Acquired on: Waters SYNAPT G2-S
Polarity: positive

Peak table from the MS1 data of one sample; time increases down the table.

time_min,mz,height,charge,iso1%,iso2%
9.50,263.161,3.0e2,-,-,-
9.50,180.113,2.6e2,-,-,-
9.50,309.165,2.4e2,-,-,-
9.50,664.514,2.3e2,-,-,-
9.56,301.074,1.6e3,-,-,-
9.56,430.911,1.5e3,-,-,-
9.56,166.083,1.2e3,-,-,-
9.56,252.875,1.1e3,-,-,-
9.56,213.145,1.0e3,-,-,-
9.56,575.408,1.0e3,-,-,-
9.56,256.262,9.6e2,-,-,-
9.56,301.159,7.1e2,-,-,-
9.56,241.176,6.5e2,-,-,-
9.56,220.110,6.4e2,-,-,-
9.56,146.980,5.3e2,-,-,-
9.56,150.102,5.2e2,-,-,-
9.56,274.167,4.7e2,-,-,-
9.56,185.888,4.4e2,-,-,-
9.56,339.248,4.3e2,-,-,-
9.56,317.117,4.3e2,-,-,-
9.56,271.114,3.7e2,-,-,-
9.56,391.278,3.3e2,-,-,-
9.56,223.094,3.2e2,-,-,-
9.56,361.144,3.0e2,-,-,-
9.56,224.028,2.8e2,-,-,-
9.56,524.819,2.8e2,-,-,-
9.56,262.180,2.6e2,-,-,-
9.56,161.017,2.3e2,-,-,-
9.56,182.189,2.3e2,-,-,-
9.56,167.117,2.3e2,-,-,-
9.61,282.278,1.3e3,-,-,-
9.61,261.129,1.1e3,-,-,-
9.61,271.187,1.0e3,1,22,-
9.61,174.081,8.1e2,-,-,-
9.61,420.882,7.5e2,-,-,-
9.61,498.897,6.3e2,-,-,-
9.61,335.254,5.4e2,-,-,-
9.61,307.151,4.7e2,-,-,-
9.61,258.277,4.4e2,-,-,-
9.61,273.093,4.1e2,-,-,-
9.61,268.848,3.3e2,-,-,-
9.61,313.160,3.2e2,-,-,-
9.61,321.201,3.1e2,-,-,-
9.61,259.112,3.0e2,-,-,-
9.61,147.091,2.9e2,-,-,-
9.61,267.120,2.3e2,-,-,-
9.61,175.033,2.2e2,-,-,-
9.69,282.219,1.3e3,-,-,-
9.69,325.233,9.3e2,-,-,-
9.69,109.076,7.3e2,-,-,-
9.69,251.125,5.6e2,-,-,-
9.69,229.104,5.4e2,-,-,-
9.69,702.858,4.3e2,-,-,-
9.69,207.109,4.1e2,-,-,-
9.69,446.886,3.9e2,-,-,-
9.69,150.091,3.3e2,-,-,-
9.69,810.745,2.8e2,-,-,-
9.69,313.166,2.7e2,-,-,-
9.69,836.763,2.3e2,-,-,-
9.69,175.084,2.0e2,-,-,-
9.69,167.092,2.0e2,-,-,-
9.75,668.615,2.1e3,-,-,-
9.75,353.263,5.9e2,-,-,-
9.75,250.176,5.0e2,-,-,-
9.75,305.153,4.5e2,-,-,-
9.75,114.091,4.1e2,-,-,-
9.75,235.129,3.8e2,-,-,-
9.75,279.155,3.4e2,-,-,-
9.75,258.136,3.1e2,-,-,-
9.75,275.161,2.9e2,-,-,-
9.75,295.150,2.8e2,-,-,-
9.75,191.128,2.4e2,-,-,-
9.75,188.119,1.8e2,-,-,-
9.83,137.107,1.0e3,-,-,-
9.83,255.120,4.2e2,-,-,-
9.83,149.107,3.8e2,-,-,-
9.83,277.102,3.6e2,-,-,-
9.83,207.099,3.3e2,-,-,-
9.83,217.079,2.9e2,-,-,-
9.83,291.229,2.7e2,-,-,-
9.83,267.156,2.2e2,-,-,-
9.83,126.077,2.0e2,-,-,-
9.83,136.075,1.9e2,-,-,-
9.89,501.372,2.4e3,-,-,-
9.89,362.924,2.1e3,-,-,-
9.89,213.109,1.2e3,-,-,-
9.89,158.096,8.1e2,-,-,-
9.89,135.002,8.0e2,-,-,-
9.89,125.070,4.8e2,-,-,-
9.89,378.898,4.7e2,-,-,-
9.89,189.112,4.5e2,-,-,-
9.89,139.097,4.0e2,-,-,-
9.89,759.214,2.6e2,-,-,-
9.89,235.165,2.6e2,-,-,-
9.89,130.159,2.5e2,-,-,-
9.89,180.067,2.4e2,-,-,-
9.89,650.845,2.2e2,-,-,-
9.89,447.902,2.1e2,-,-,-
9.89,124.076,2.1e2,-,-,-
9.89,451.298,1.8e2,-,-,-
9.96,201.072,1.2e3,-,-,-
9.96,239.088,1.0e3,-,-,-
9.96,194.117,8.3e2,-,-,-
9.96,218.107,7.4e2,-,-,-
9.96,151.122,4.2e2,-,-,-
9.96,241.177,3.9e2,-,-,-
9.96,151.086,3.3e2,-,-,-
9.96,166.107,3.2e2,-,-,-
9.96,178.132,3.0e2,-,-,-
9.96,336.836,2.8e2,-,-,-
9.96,216.124,2.7e2,-,-,-
9.96,136.087,2.6e2,-,-,-
9.96,708.804,2.4e2,-,-,-
9.96,359.201,2.3e2,-,-,-
9.96,263.160,2.1e2,-,-,-
10.02,437.184,2.1e3,-,-,-
10.02,802.698,1.1e3,1,25,-
10.02,176.118,9.0e2,-,-,-
10.02,842.723,7.8e2,-,-,-
10.02,216.127,5.9e2,-,-,-
10.02,843.675,5.1e2,1,74,-
10.02,193.130,4.5e2,-,-,-
10.02,829.717,4.1e2,-,-,-
10.02,104.070,4.0e2,-,-,-
10.02,338.107,3.3e2,-,-,-
10.02,262.111,3.1e2,-,-,-
10.02,231.145,2.9e2,-,-,-
10.02,323.145,2.3e2,-,-,-
10.02,305.171,2.1e2,-,-,-
10.02,294.174,2.1e2,-,-,-
10.08,327.225,9.3e2,-,-,-
10.08,157.083,6.0e2,-,-,-
10.08,393.301,5.3e2,-,-,-
10.08,225.108,4.1e2,-,-,-
10.08,199.094,2.8e2,-,-,-
10.08,351.254,2.6e2,-,-,-
10.08,245.078,2.0e2,-,-,-
10.08,745.593,1.4e2,-,-,-
10.16,385.233,2.0e3,1,21,-
10.16,363.249,6.7e2,-,-,-
10.16,270.975,4.1e2,-,-,-
10.16,758.216,3.5e2,-,-,-
10.16,167.079,3.1e2,-,-,-
10.16,822.750,2.4e2,-,-,-
10.16,703.544,2.3e2,-,-,-
10.16,192.111,2.3e2,-,-,-
10.16,177.137,1.7e2,-,-,-
10.16,229.080,1.6e2,-,-,-
10.21,495.336,1.2e3,-,-,-
10.21,243.119,1.0e3,-,-,-
10.21,383.309,8.8e2,-,-,-
10.21,130.065,5.0e2,-,-,-
10.21,343.172,4.1e2,-,-,-
10.21,446.884,3.5e2,-,-,-
10.21,692.829,3.4e2,-,-,-
10.21,153.102,3.3e2,-,-,-
10.21,611.180,2.6e2,-,-,-
10.21,399.308,2.4e2,-,-,-
10.29,166.097,6.8e2,-,-,-
10.29,163.097,5.1e2,-,-,-
10.29,828.800,2.3e2,-,-,-
10.35,125.082,2.2e3,-,-,-
10.35,349.270,7.3e2,-,-,-
10.35,258.139,2.9e2,-,-,-
10.35,257.098,2.6e2,-,-,-
10.35,818.673,2.0e2,-,-,-
10.35,685.428,1.4e2,-,-,-
10.43,379.281,9.5e2,-,-,-
10.43,176.118,6.0e2,-,-,-
10.43,329.228,4.0e2,-,-,-
10.43,556.855,3.7e2,-,-,-
10.43,375.212,3.3e2,-,-,-
10.43,361.145,2.9e2,-,-,-
10.43,299.108,2.5e2,-,-,-
10.43,304.299,2.3e2,-,-,-
10.43,192.173,2.2e2,-,-,-
10.43,161.018,2.2e2,-,-,-
10.43,224.030,2.1e2,-,-,-
10.43,582.856,2.1e2,-,-,-
10.43,227.954,1.7e2,-,-,-
10.48,634.875,3.7e2,-,-,-
10.48,350.248,3.5e2,-,-,-
10.48,156.080,3.0e2,-,-,-
10.48,174.102,2.7e2,-,-,-
10.48,244.120,2.0e2,-,-,-
10.48,168.113,1.3e2,-,-,-
10.54,507.361,5.1e2,-,-,-
10.54,163.123,3.0e2,-,-,-
10.54,354.897,2.2e2,-,-,-
10.62,429.239,8.1e2,-,-,-
10.62,287.144,3.7e2,-,-,-
10.62,848.773,3.6e2,-,-,-
10.62,294.938,3.3e2,-,-,-
10.62,184.111,2.7e2,-,-,-
10.62,175.085,2.1e2,-,-,-
10.62,241.105,2.0e2,-,-,-
10.68,343.129,4.3e2,-,-,-
10.68,250.178,3.8e2,-,-,-
10.68,259.092,2.5e2,-,-,-
10.68,270.978,2.4e2,-,-,-
